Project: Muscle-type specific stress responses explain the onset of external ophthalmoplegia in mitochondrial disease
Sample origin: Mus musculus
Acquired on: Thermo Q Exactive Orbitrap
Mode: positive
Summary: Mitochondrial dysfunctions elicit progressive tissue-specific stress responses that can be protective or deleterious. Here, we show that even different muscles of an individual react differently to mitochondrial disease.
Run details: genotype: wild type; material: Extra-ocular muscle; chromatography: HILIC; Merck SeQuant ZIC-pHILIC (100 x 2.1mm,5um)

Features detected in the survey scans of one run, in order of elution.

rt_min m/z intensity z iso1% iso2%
2.51 217.163 8.7e5 - - -
2.51 330.227 7.4e5 - - -
2.51 210.126 7.2e5 - - -
2.51 231.138 6.9e5 - - -
2.51 172.170 6.4e5 - - -
2.51 149.096 6.4e5 - - -
2.51 481.312 5.7e5 - - -
2.51 204.160 5.5e5 - - -
2.51 331.175 5.4e5 - - -
2.51 478.293 4.9e5 - - -
2.51 177.091 4.6e5 - - -
2.51 281.196 4.4e5 - - -
2.51 273.133 3.8e5 - - -
2.53 216.123 2.2e6 - - -
2.53 187.133 1.5e6 - - -
2.53 153.091 1.3e6 - - -
2.53 278.186 1.2e6 2 37 -
2.53 325.248 1.1e6 - - -
2.53 284.170 8.0e5 - - -
2.53 167.070 7.9e5 - - -
2.53 245.186 7.5e5 - - -
2.53 485.234 7.2e5 - - -
2.53 208.154 6.6e5 - - -
2.53 195.102 6.1e5 - - -
2.53 256.154 5.8e5 - - -
2.53 237.133 5.6e5 - - -
2.53 163.148 5.1e5 - - -
2.53 287.149 4.9e5 - - -
2.55 191.128 1.3e6 - - -
2.55 270.191 1.1e6 - - -
2.55 352.197 8.0e5 - - -
2.55 115.075 6.9e5 - - -
2.55 193.122 6.8e5 - - -
2.55 304.284 5.5e5 - - -
2.55 167.143 5.2e5 - - -
2.57 199.097 2.2e6 - - -
2.57 274.201 1.8e6 - - -
2.57 202.107 1.8e6 - - -
2.57 237.170 1.7e6 - - -
2.57 169.122 1.7e6 - - -
2.57 186.149 1.3e6 - - -
2.57 248.186 1.0e6 - - -
2.57 222.149 8.1e5 - - -
2.57 298.186 6.6e5 - - -
2.57 280.167 5.8e5 - - -
2.57 258.279 5.4e5 - - -
2.57 87.044 4.9e5 - - -
2.57 181.159 4.0e5 - - -
2.59 336.202 1.8e6 - - -
2.59 171.149 1.5e6 - - -
2.59 232.154 1.5e6 - - -
2.59 240.144 1.4e6 - - -
2.59 301.164 1.1e6 - - -
2.59 189.112 8.2e5 - - -
2.59 127.112 7.8e5 - - -
2.59 311.233 7.6e5 - - -
2.59 103.075 6.8e5 - - -
2.59 210.113 6.7e5 - - -
2.59 319.259 6.2e5 - - -
2.59 314.217 6.1e5 - - -
2.59 257.222 6.0e5 - - -
2.59 276.144 5.6e5 - - -
2.59 534.311 5.4e5 - - -
2.59 211.097 5.3e5 - - -
2.59 338.181 4.5e5 - - -
2.59 218.175 4.3e5 - - -
2.59 343.186 4.1e5 - - -
2.59 149.133 3.7e5 - - -
2.61 215.128 2.4e6 - - -
2.61 157.086 2.3e6 - - -
2.61 149.117 2.2e6 - - -
2.61 197.117 2.1e6 - - -
2.61 234.134 2.0e6 - - -
2.61 217.107 2.0e6 - - -
2.61 139.075 1.6e6 - - -
2.61 200.165 1.5e6 - - -
2.61 114.066 1.4e6 - - -
2.61 207.102 1.3e6 - - -
2.61 226.165 1.3e6 - - -
2.61 185.081 1.0e6 - - -
2.61 252.144 9.1e5 - - -
2.61 174.140 8.4e5 - - -
2.61 220.118 6.9e5 - - -
2.61 270.218 6.8e5 - - -
2.61 151.112 6.7e5 - - -
2.61 220.146 6.2e5 - - -
2.61 180.138 4.9e5 - - -
2.61 261.133 4.2e5 - - -
2.61 168.138 3.9e5 - - -
2.63 165.127 9.4e5 - - -
2.63 85.065 8.7e5 - - -
2.63 188.092 5.7e5 - - -
2.63 297.217 4.8e5 - - -
2.63 288.290 4.5e5 - - -
2.63 284.207 4.0e5 - - -
2.63 194.085 3.8e5 - - -
2.63 153.127 3.8e5 - - -
2.65 117.091 1.6e6 - - -
2.65 254.160 1.4e6 - - -
2.65 265.164 1.2e6 - - -
2.65 225.112 1.1e6 - - -
2.65 174.156 8.1e5 - - -
2.65 371.227 6.0e5 - - -
2.67 292.175 2.2e6 - - -
2.67 288.093 2.0e6 - - -
2.67 59.049 1.5e6 - - -
2.67 109.101 1.3e6 - - -
2.67 322.186 1.2e6 - - -
2.67 343.259 9.3e5 - - -
2.67 179.107 8.2e5 - - -
2.67 181.086 7.1e5 - - -
2.67 490.286 6.9e5 - - -
2.67 208.133 6.8e5 - - -
2.67 410.239 5.3e5 - - -
2.67 267.180 5.0e5 - - -
2.67 289.257 4.7e5 - - -
2.67 168.110 4.4e5 - - -
2.67 260.258 3.8e5 - - -
2.69 167.118 2.4e6 - - -
2.69 230.248 2.1e6 - - -
2.69 327.201 1.9e6 - - -
2.69 173.117 1.9e6 - - -
2.69 223.154 1.7e6 - - -
2.69 196.118 1.7e6 - - -
2.69 206.175 1.6e6 - - -
2.69 179.091 1.4e6 - - -
2.69 268.175 1.2e6 - - -
2.69 171.138 9.3e5 - - -
2.69 182.154 9.3e5 - - -
2.69 175.133 7.8e5 - - -
2.69 262.129 6.4e5 - - -
2.69 314.181 5.7e5 - - -
2.69 113.096 5.7e5 - - -
2.69 232.112 4.1e5 - - -
2.69 327.008 3.5e5 - - -
2.71 150.091 7.2e5 - - -
2.71 196.133 4.8e5 - - -
2.71 226.144 4.4e5 - - -
2.71 57.070 3.2e5 - - -
2.73 238.120 2.5e6 - - -
2.73 190.144 1.1e6 - - -
2.73 253.164 8.1e5 - - -
2.73 278.160 6.0e5 - - -
2.73 303.192 5.7e5 - - -
2.73 336.070 4.8e5 - - -
2.73 221.190 3.8e5 - - -
2.73 333.154 3.6e5 - - -
2.75 182.139 1.5e6 - - -
2.75 292.212 1.2e6 - - -
2.75 231.170 1.1e6 - - -
2.75 218.157 1.1e6 - - -
2.75 180.102 1.1e6 - - -
2.75 173.137 8.8e5 - - -
2.75 260.149 7.4e5 - - -
2.75 471.256 5.9e5 - - -
2.75 533.325 5.4e5 - - -
2.75 324.165 3.6e5 - - -
2.75 147.080 3.2e5 - - -
2.77 343.172 2.4e6 1 18 -
2.77 69.070 9.6e5 - - -
2.77 446.260 9.0e5 - - -
2.77 401.177 8.6e5 - - -
2.77 329.243 8.5e5 - - -
2.77 182.081 8.3e5 - - -
2.77 196.097 7.8e5 - - -
2.77 350.181 6.5e5 - - -
2.77 197.081 6.0e5 - - -
2.77 58.065 5.5e5 - - -
2.77 228.159 5.5e5 - - -
2.77 211.144 5.5e5 - - -
2.77 198.025 5.4e5 - - -
2.77 164.107 4.9e5 - - -
2.77 170.154 4.6e5 - - -
2.77 306.264 4.0e5 - - -
2.77 60.045 3.9e5 - - -
2.77 99.080 3.6e5 - - -
2.77 221.129 3.3e5 - - -
2.77 422.264 3.0e5 - - -
2.79 152.107 1.6e6 - - -
2.79 129.127 1.4e6 - - -
2.79 308.170 9.3e5 - - -
2.79 210.134 9.0e5 - - -
2.79 160.097 7.5e5 - - -
2.79 235.118 6.2e5 - - -
2.79 162.091 5.9e5 - - -
2.79 192.102 4.7e5 - - -
2.79 205.107 4.7e5 - - -
2.79 341.244 4.4e5 - - -
2.79 284.170 3.9e5 - - -
2.79 372.178 3.5e5 - - -
2.79 287.197 3.2e5 - - -
2.79 306.155 2.7e5 - - -
2.81 130.123 1.1e6 - - -
2.81 146.118 1.1e6 - - -
2.81 140.107 8.9e5 - - -
2.81 453.245 4.5e5 - - -
2.81 329.005 3.9e5 - - -
2.81 212.128 3.8e5 - - -
2.81 219.142 3.7e5 - - -
2.81 203.147 2.8e5 - - -
